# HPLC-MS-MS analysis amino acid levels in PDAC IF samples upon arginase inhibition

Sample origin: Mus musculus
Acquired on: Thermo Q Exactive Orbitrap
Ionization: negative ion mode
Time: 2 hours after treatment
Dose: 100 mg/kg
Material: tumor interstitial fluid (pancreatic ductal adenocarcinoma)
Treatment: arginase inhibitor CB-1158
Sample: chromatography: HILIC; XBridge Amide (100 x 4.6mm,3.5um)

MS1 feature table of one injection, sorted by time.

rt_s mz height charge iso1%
452 208.986 4.7e6 1 6
452 142.999 3.8e6 - -
452 173.009 2.4e6 1 6
452 131.035 2.2e6 1 5
452 187.038 2.1e6 1 6
452 153.054 1.0e6 - -
454 119.035 6.4e6 - -
455 75.009 1.1e7 1 2
455 61.018 1.1e6 1 3
456 151.061 1.8e6 1 6
458 75.009 1.3e7 1 2
458 217.003 2.0e6 1 7
459 90.028 5.7e6 - -
459 146.046 5.0e6 1 5
459 89.022 1.4e6 - -
462 128.035 4.6e7 1 6
462 156.991 6.8e6 - -
462 222.135 1.9e6 1 10
463 180.067 5.4e6 1 10
463 134.049 1.7e6 - -
465 190.094 1.3e7 - -
465 272.054 1.3e6 1 8
466 137.105 6.2e6 - -
466 60.017 2.1e6 - -
468 116.072 4.3e7 1 5
468 122.086 3.1e7 1 0
468 121.082 1.0e6 - -
469 124.002 1.7e6 - -
474 124.007 3.7e8 1 0
474 249.022 2.2e7 1 3
474 125.011 8.4e6 - -
474 130.087 7.7e6 - -
474 137.105 6.0e6 - -
474 105.019 4.4e6 1 3
474 125.007 2.7e6 - -
474 79.957 1.7e6 - -
474 286.978 1.4e6 1 7
474 125.004 1.1e6 - -
475 119.035 4.7e6 - -
475 165.019 1.6e6 1 9
475 131.046 1.0e6 - -
476 89.025 1.1e8 1 0
476 88.041 2.2e6 - -
476 124.004 2.2e6 - -
479 89.025 1.2e8 1 0
479 300.040 9.6e5 1 9
481 135.030 2.6e7 1 4
481 114.056 2.0e7 1 5
481 120.070 1.4e7 - -
482 175.025 4.5e7 1 6
482 226.997 1.2e7 1 6
482 181.072 4.7e6 1 5
482 208.986 2.7e6 1 5
482 217.048 2.2e6 1 6
482 71.014 1.8e6 - -
483 173.009 2.5e6 1 7
483 142.999 2.2e6 1 5
483 99.009 1.7e6 1 4
483 65.014 1.5e6 - -
483 111.009 9.5e5 - -
485 304.071 2.3e6 1 9
485 315.093 1.1e6 1 16
486 89.025 9.8e7 1 3
486 245.043 4.3e6 1 5
488 215.033 7.6e7 1 7
488 269.088 4.0e6 1 9
489 85.030 9.8e6 - -
489 113.025 8.8e6 1 5
489 143.035 6.3e6 1 5
489 131.035 5.0e6 1 4
489 125.018 2.3e6 1 4
489 225.062 2.3e6 1 9
489 228.081 1.2e6 1 9
491 179.056 7.0e7 1 6
491 167.021 2.5e7 1 4
491 239.077 1.7e7 1 7
491 119.035 1.4e7 1 3
491 101.024 1.3e7 1 5
491 191.020 7.5e6 1 6
491 71.014 7.2e6 1 2
491 87.009 3.2e6 1 3
491 149.046 1.9e6 1 6
491 367.106 1.7e6 1 12
491 61.988 1.7e6 - -
491 242.052 1.1e6 - -
492 161.046 1.6e7 1 6
492 165.041 1.5e6 1 6
494 129.019 4.3e7 1 6
494 60.017 3.1e6 - -
494 65.014 2.1e6 - -
495 85.030 9.8e6 1 3
496 124.007 3.1e7 1 2
496 175.025 1.6e7 - -
496 226.996 5.1e6 1 6
496 103.040 2.9e6 - -
496 145.014 2.1e6 - -
499 89.025 8.6e7 - -
499 115.004 4.7e6 1 4
499 88.041 3.0e6 - -
502 73.030 5.0e6 - -
502 108.012 1.4e6 - -
504 195.051 2.1e7 1 5
504 130.051 2.6e6 - -
504 155.002 2.1e6 - -
504 92.048 2.0e6 - -
505 103.004 1.2e6 1 3
507 124.007 3.7e6 - -
507 60.017 3.0e6 - -
507 90.028 2.4e6 1 7
508 117.019 1.8e8 1 4
508 73.030 1.3e7 1 2
508 99.009 2.7e6 1 4
508 112.052 1.2e6 - -
509 88.041 4.6e7 1 3
509 130.051 4.6e6 1 5
509 220.119 1.5e6 1 9
511 130.062 1.7e7 1 4
511 92.048 8.3e6 - -
512 89.025 6.6e7 1 4
514 147.030 2.3e7 1 6
514 174.041 1.8e7 1 6
514 124.007 9.3e6 - -
514 215.033 4.8e6 1 6
514 60.017 2.8e6 - -
514 175.025 2.8e6 - -
514 226.997 1.5e6 - -
514 134.895 1.0e6 - -
515 88.041 5.0e7 1 3
515 74.025 3.5e6 - -
517 118.051 3.3e7 1 4
517 123.062 3.1e7 1 0
517 112.052 1.9e6 - -
517 387.166 1.0e6 1 13
519 115.004 7.4e6 - -
519 90.028 2.0e6 - -
519 292.072 1.6e6 1 10
521 316.117 2.5e7 1 10
521 242.080 5.3e6 1 6
521 65.014 1.6e6 - -
521 302.101 1.3e6 1 11
521 116.047 9.6e5 - -
522 173.009 2.8e7 1 6
522 74.025 2.0e7 - -
522 129.019 1.6e7 1 5
522 134.018 9.5e6 1 1
522 85.030 3.5e6 1 4
522 77.029 2.8e6 - -
522 111.009 1.7e6 1 6
522 255.233 1.1e6 - -
524 133.014 2.1e8 1 4
524 115.004 1.0e7 - -
524 403.149 4.2e6 1 13
524 60.017 3.1e6 1 2
524 283.264 1.2e6 - -
525 114.056 2.1e6 - -
526 146.046 1.4e8 1 7
526 128.035 2.6e7 1 3
526 74.025 2.3e7 1 2
526 152.060 1.4e7 - -
526 102.056 2.5e6 1 3
526 90.028 1.9e6 - -
526 133.010 1.1e6 - -
528 156.991 1.1e7 - -
528 135.018 1.9e6 - -
528 65.014 1.6e6 - -
528 133.020 1.5e6 - -
528 71.014 1.4e6 1 5
529 133.009 1.5e6 - -
529 133.018 1.3e6 - -
531 134.018 7.7e6 - -
534 145.062 6.5e7 1 5
534 89.025 5.5e7 - -
534 132.030 4.0e7 1 4
534 214.049 2.3e7 1 4
534 127.051 9.1e6 1 3
534 137.041 7.4e6 - -
534 160.062 1.9e6 1 7
534 109.041 9.5e5 - -
535 163.074 1.5e7 - -
535 65.014 1.5e6 - -
537 104.035 7.6e6 1 3
537 108.042 7.2e6 - -
537 131.046 4.5e6 1 4
537 243.039 2.0e6 1 7
538 112.052 1.8e6 - -
538 119.017 1.4e6 - -
538 267.963 1.2e6 1 6
540 179.105 2.3e7 1 1
540 174.089 1.7e6 1 6
541 136.099 1.0e7 - -
541 277.082 4.2e6 1 3
541 60.017 3.1e6 - -
541 202.012 1.8e6 1 5
541 206.020 1.5e6 - -
543 65.014 1.7e6 - -
543 375.060 1.3e6 1 4
545 187.002 1.5e6 1 5
545 101.024 1.3e6 - -
547 156.991 1.8e8 1 4
547 352.945 1.0e7 1 8
